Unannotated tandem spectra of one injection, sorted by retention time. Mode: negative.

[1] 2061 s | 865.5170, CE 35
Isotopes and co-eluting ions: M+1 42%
strong (>30%): 438.320 835.555 836.661 847.581
medium (5-30%): 439.251 551.519 592.582 650.497 768.433 817.536 818.494 848.593
weak (<5%): 242.186 283.107 313.153 394.369 413.308 420.455 493.397 552.496 593.541 622.470 623.604 639.230 651.630 689.505 690.574 719.621 734.607 774.282 778.535 791.612 804.598 829.502 830.545 849.636

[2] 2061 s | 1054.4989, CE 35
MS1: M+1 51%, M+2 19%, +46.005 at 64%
strong (>30%): 909.501 1006.446 1012.435 1024.570 1036.439 1037.604
medium (5-30%): 503.358 648.434 739.411 879.561 891.535 892.509 921.480 939.533 994.407 1018.430 1019.510
weak (<5%): 464.314 515.392 571.353 600.347 709.508 721.475 797.517 803.521 811.445 837.383 867.449 904.529 922.527 964.426 976.479 982.666 988.457 989.481 1007.549

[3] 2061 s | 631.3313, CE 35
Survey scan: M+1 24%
strong (>30%): 458.353 459.403 502.354 503.462 587.376 588.387
medium (5-30%): 396.339 397.362 414.366 415.457 440.269 543.382 613.489 614.447
weak (<5%): 225.062 241.205 243.254 244.047 287.257 288.233 342.290 345.219 389.188 390.287 441.252 484.276 485.286 544.476 570.502

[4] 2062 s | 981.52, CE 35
strong (>30%): 963.627
medium (5-30%): 427.499
weak (<5%): 754.534 938.279 964.568

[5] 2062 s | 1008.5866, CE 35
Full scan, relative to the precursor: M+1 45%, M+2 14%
strong (>30%): 509.515 667.467 893.661 990.549
medium (5-30%): 624.515 875.577
weak (<5%): 383.283 411.443 539.509 579.347 606.494 637.659 649.566 650.544 734.647 748.572 752.635 765.548 863.633 876.538 934.547 964.465 972.535 973.605 991.650

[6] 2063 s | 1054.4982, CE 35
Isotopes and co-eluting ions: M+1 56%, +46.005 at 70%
strong (>30%): 879.483 909.477 1006.471 1012.592 1024.561 1036.456 1037.494
medium (5-30%): 503.415 648.341 739.432 891.484 892.508 921.531 922.487 939.468 1007.460 1018.493 1019.516
weak (<5%): 349.304 446.373 519.430 571.402 600.323 666.377 709.486 721.352 722.348 811.568 837.307 867.510 964.331 976.170 982.585 988.641 989.650 994.544

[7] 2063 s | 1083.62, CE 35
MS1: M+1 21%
strong (>30%): 1052.600 1053.629
medium (5-30%): 849.598 867.699 1004.602 1034.655 1035.615 1064.553 1065.580
weak (<5%): 779.642 780.627 809.596 847.733 848.623 850.679 866.681 868.643 876.660 1003.730 1005.613 1016.454 1017.623 1022.701 1046.642 1047.649

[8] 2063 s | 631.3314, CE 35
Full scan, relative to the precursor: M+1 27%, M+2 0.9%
strong (>30%): 458.375 502.402 587.370 588.398
medium (5-30%): 396.348 414.343 459.446 503.352 543.380 613.396
weak (<5%): 225.235 243.257 287.244 288.315 342.254 345.330 397.294 415.452 440.309 441.443 484.294 544.479 569.337 614.402

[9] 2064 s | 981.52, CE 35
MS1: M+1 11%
strong (>30%): 963.464
medium (5-30%): 798.557 938.702 945.670 946.440 964.409
weak (<5%): 409.395 523.397 553.434 636.391 781.500 792.503 807.377 825.562 892.556 916.407 920.341 921.488 933.598 939.707 951.559 965.277

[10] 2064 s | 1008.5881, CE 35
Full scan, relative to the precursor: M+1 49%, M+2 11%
strong (>30%): 509.523 893.585 990.530
medium (5-30%): 624.467 637.592 667.472 875.517 991.549
weak (<5%): 283.199 383.294 411.393 438.497 491.360 497.466 580.430 596.434 606.442 649.438 734.446 735.553 748.449 752.565 765.642 863.692 876.653 964.620 972.526 973.590

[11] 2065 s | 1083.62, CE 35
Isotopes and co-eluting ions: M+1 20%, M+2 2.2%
strong (>30%): 1052.611 1053.694
medium (5-30%): 849.638 867.650 1004.663 1034.556 1035.701 1064.565 1065.593
weak (<5%): 779.594 780.610 809.657 831.612 848.483 850.724 866.641 868.607 1005.644 1016.611 1017.593 1022.679 1046.746 1047.660 1050.792

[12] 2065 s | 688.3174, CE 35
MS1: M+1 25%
strong (>30%): 557.392 670.318
medium (5-30%): 459.249 652.329
weak (<5%): 243.058 338.233 441.306 539.318 640.427 653.405 658.297 671.408

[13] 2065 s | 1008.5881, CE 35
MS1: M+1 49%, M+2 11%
strong (>30%): 509.427 667.460 893.635 894.630 990.534 991.572
medium (5-30%): 510.400 624.409 625.498 668.468 875.469 876.565
weak (<5%): 411.443 428.270 491.455 580.284 581.658 596.555 606.404 607.475 637.626 638.442 649.616 650.478 735.323 748.562 749.580 752.426 765.523 766.588 863.341 877.734 965.090 972.590 973.720 992.657

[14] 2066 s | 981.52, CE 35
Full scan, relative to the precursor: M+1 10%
strong (>30%): 963.520 964.510
medium (5-30%): 946.546
weak (<5%): 409.319 427.436 523.402 553.385 825.479 892.573 921.594 933.523 934.526 939.519 945.443 951.645

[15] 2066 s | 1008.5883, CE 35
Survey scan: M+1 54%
strong (>30%): 509.521 893.579 990.532
medium (5-30%): 624.461 637.560 667.473 875.531
weak (<5%): 283.273 411.305 491.326 497.414 596.436 606.471 649.473 734.764 748.632 752.565 765.626 832.565 876.547 964.698 972.599 973.530 991.603

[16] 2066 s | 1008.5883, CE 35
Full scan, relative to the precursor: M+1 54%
strong (>30%): 509.470 667.455 893.588 894.585 990.602 991.534
medium (5-30%): 510.520 606.372 624.490 625.496 668.576 875.572 876.599
weak (<5%): 283.303 411.410 438.379 491.415 497.336 539.375 580.527 596.456 607.473 637.486 638.527 649.372 650.467 734.684 748.489 752.549 753.578 765.607 766.653 880.643 972.608 973.683 992.572

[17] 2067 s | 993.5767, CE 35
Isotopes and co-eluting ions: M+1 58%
strong (>30%): 964.600 976.561
medium (5-30%): 946.624 947.608 965.703 977.565
weak (<5%): 411.336 779.505 848.571 849.498 866.610 929.692 958.597 959.569

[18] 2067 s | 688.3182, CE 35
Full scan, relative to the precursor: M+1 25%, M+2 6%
strong (>30%): 557.336 670.330
medium (5-30%): 459.320 652.381
weak (<5%): 242.999 313.242 338.136 429.357 441.360 513.289 539.375 640.460 653.384 658.410 671.376

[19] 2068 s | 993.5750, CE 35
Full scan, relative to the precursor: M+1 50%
strong (>30%): 964.568 965.604 976.619
medium (5-30%): 946.665 947.630 977.614
weak (<5%): 721.536 779.618 848.605 849.515 866.617 945.981 948.628 958.653 959.597 978.607

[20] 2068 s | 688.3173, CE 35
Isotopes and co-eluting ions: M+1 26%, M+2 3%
strong (>30%): 557.325 670.372
medium (5-30%): 459.290
weak (<5%): 243.000 295.283 313.156 338.210 441.199 513.376 539.315 640.543 652.361 658.297 671.437

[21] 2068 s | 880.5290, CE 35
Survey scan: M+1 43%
strong (>30%): 509.438 765.599 862.534
medium (5-30%): 283.303 539.416 624.487 747.507
weak (<5%): 265.225 369.311 438.447 468.495 491.422 521.250 580.429 606.395 637.618 748.592 752.651 836.508 863.521

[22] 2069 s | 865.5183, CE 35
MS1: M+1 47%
strong (>30%): 836.590 837.649 848.515
medium (5-30%): 438.319 439.422 640.521 651.553 769.472 818.537 835.888 849.565
weak (<5%): 283.286 292.232 313.176 395.423 420.361 421.365 440.479 494.275 551.473 552.525 593.592 605.486 623.469 639.233 650.429 690.546 691.607 720.516 738.821 768.559 779.539 792.600 805.645 819.546 830.594

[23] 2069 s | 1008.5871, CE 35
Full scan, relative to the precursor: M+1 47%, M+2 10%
strong (>30%): 509.448 893.610 894.599 990.552 991.562
medium (5-30%): 510.459 624.477 625.474 667.511 668.472 875.622 876.557
weak (<5%): 411.282 412.362 497.471 539.367 580.591 581.565 596.542 606.586 607.516 637.574 638.530 649.410 735.460 749.626 752.720 753.543 765.624 766.667 877.571 965.641 972.411 973.499 974.634 992.563

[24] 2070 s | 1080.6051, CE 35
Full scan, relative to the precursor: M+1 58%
strong (>30%): 1050.640
medium (5-30%): 847.627 865.603 1002.635 1032.640 1062.579
weak (<5%): 498.439 778.650 807.716 829.472 830.495 835.583 1014.541 1015.610 1020.699 1033.657 1044.557 1063.574

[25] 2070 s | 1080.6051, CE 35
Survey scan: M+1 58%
strong (>30%): 1050.640 1051.653
medium (5-30%): 847.568 848.506 865.580 1002.603 1003.631 1032.604 1033.590 1062.603 1063.595
weak (<5%): 498.384 778.574 779.695 807.637 829.711 830.590 835.704 866.688 874.649 875.538 904.513 1014.635 1015.665 1020.661 1021.657 1034.680 1044.797 1045.663

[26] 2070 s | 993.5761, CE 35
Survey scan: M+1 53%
strong (>30%): 964.577 965.600 976.627
medium (5-30%): 946.598 947.617 977.595
weak (<5%): 411.336 721.534 779.600 848.409 866.666 948.703 958.564 959.706

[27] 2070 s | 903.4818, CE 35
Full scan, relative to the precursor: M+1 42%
strong (>30%): 859.445
medium (5-30%): 815.488 873.517
weak (<5%): 785.511 797.345 829.544 841.496 885.533

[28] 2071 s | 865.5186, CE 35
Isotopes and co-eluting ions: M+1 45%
strong (>30%): 836.587 848.536
medium (5-30%): 438.358 439.358 552.468 639.284 640.483 651.510 768.385 769.457 818.585 837.656 849.549
weak (<5%): 283.155 292.290 293.278 313.237 420.282 551.464 593.500 622.568 623.415 650.581 690.657 719.547 720.505 721.395 751.468 775.594 779.628 792.537 805.591 817.921 819.564 830.526 831.644

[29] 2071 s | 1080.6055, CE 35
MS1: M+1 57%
strong (>30%): 1050.622
medium (5-30%): 847.578 865.519 1002.617 1032.585 1062.615
weak (<5%): 778.700 807.581 829.505 830.630 835.614 1014.647 1015.618 1020.601 1033.667 1044.664 1063.578

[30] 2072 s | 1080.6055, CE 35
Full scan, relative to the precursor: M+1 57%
strong (>30%): 1050.649 1051.707
medium (5-30%): 847.540 848.578 865.576 1002.604 1032.608 1033.607 1062.577 1063.624
weak (<5%): 438.351 498.376 778.637 779.679 829.637 830.658 835.658 866.668 874.571 1003.655 1014.725 1015.698 1020.614 1021.696 1034.679 1044.522 1045.568 1064.550

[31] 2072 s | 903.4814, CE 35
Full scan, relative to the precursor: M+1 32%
strong (>30%): 859.438
medium (5-30%): 815.582 873.516
weak (<5%): 771.649 785.584 797.508 829.504 841.493 885.532

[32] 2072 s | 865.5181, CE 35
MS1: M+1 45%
strong (>30%): 836.571 848.499
medium (5-30%): 438.419 439.377 552.478 640.320 651.524 769.451 779.493 818.512 837.660 849.532
weak (<5%): 242.171 283.200 292.233 293.276 313.145 314.135 440.403 551.420 592.564 593.516 622.591 623.552 639.412 650.716 690.368 719.525 720.608 735.618 751.385 768.419 792.686 805.525 819.593 830.550

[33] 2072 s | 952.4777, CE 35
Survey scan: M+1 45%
strong (>30%): 890.469 908.510 934.483
medium (5-30%): 606.478 754.487 762.482 798.536 806.492 891.548 935.553
weak (<5%): 337.249 345.233 363.305 380.317 381.281 398.312 442.350 473.240 508.217 509.453 528.450 572.406 588.167 605.727 623.421 718.622 780.398 781.501 916.465 917.612

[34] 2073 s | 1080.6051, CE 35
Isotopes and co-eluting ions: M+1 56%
strong (>30%): 1050.628
medium (5-30%): 847.604 865.672 1002.549 1032.602 1062.586
weak (<5%): 778.603 807.543 829.547 835.454 1014.606 1015.634 1020.758 1033.654 1044.601 1063.562

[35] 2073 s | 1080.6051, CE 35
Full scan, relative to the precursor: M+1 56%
strong (>30%): 1050.604 1051.634
medium (5-30%): 847.564 865.591 1002.610 1032.590 1033.564 1062.574 1063.627
weak (<5%): 498.420 778.629 779.593 829.500 830.730 848.581 866.686 874.397 875.498 1003.611 1014.597 1015.562 1020.745 1021.676 1034.682 1044.746

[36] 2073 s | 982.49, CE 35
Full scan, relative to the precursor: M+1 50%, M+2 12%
strong (>30%): 798.469 938.506 963.499 964.482
medium (5-30%): 636.444 754.506 792.600 920.511 921.555 946.395 965.505
weak (<5%): 409.400 442.318 523.180 528.346 539.405 553.361 572.436 621.450 653.470 683.516 736.413 780.484 836.413 902.502 908.615 933.557 934.593 939.513 947.493 951.664 952.575

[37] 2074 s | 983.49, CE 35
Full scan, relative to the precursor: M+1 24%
strong (>30%): 798.516 938.529 939.521 964.508 965.502
medium (5-30%): 636.386 754.481 797.706 799.596 836.431 841.557 885.484 920.546 921.559 947.517 952.516 966.480
weak (<5%): 528.358 539.380 572.450 621.356 637.339 653.388 683.582 736.571 737.407 755.537 780.457 781.507 792.474 793.509 903.420 922.541 934.594 946.441 953.660

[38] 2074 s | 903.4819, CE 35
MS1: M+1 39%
strong (>30%): 859.463
medium (5-30%): 815.497 873.462
weak (<5%): 771.585 797.543 829.639 841.550 885.492

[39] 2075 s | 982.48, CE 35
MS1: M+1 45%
strong (>30%): 798.448 920.533 938.495 963.621 964.546
medium (5-30%): 636.354 754.493 792.397 921.599 946.444 965.470
weak (<5%): 409.354 539.157 553.407 572.475 621.408 653.333 683.441 736.522 737.460 780.441 781.492 825.473 836.497 903.591 908.531 933.615 934.506 939.491 940.585 945.469 947.510 952.552

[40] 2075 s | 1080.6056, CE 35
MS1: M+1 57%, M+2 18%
strong (>30%): 1051.641 1052.663
medium (5-30%): 848.588 866.641 1003.680 1033.595 1034.593 1063.619 1064.600
weak (<5%): 778.572 779.612 830.724 831.715 847.564 849.616 865.549 867.640 875.527 1003.000 1004.769 1015.556 1016.552 1021.698 1022.749 1035.694 1045.525

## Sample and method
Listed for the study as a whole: food metagenome, blank sample
MS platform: LTQ-FT (Thermo Fisher Scientific)
Sample: organism: food metagenome; food: Yogurt
Project: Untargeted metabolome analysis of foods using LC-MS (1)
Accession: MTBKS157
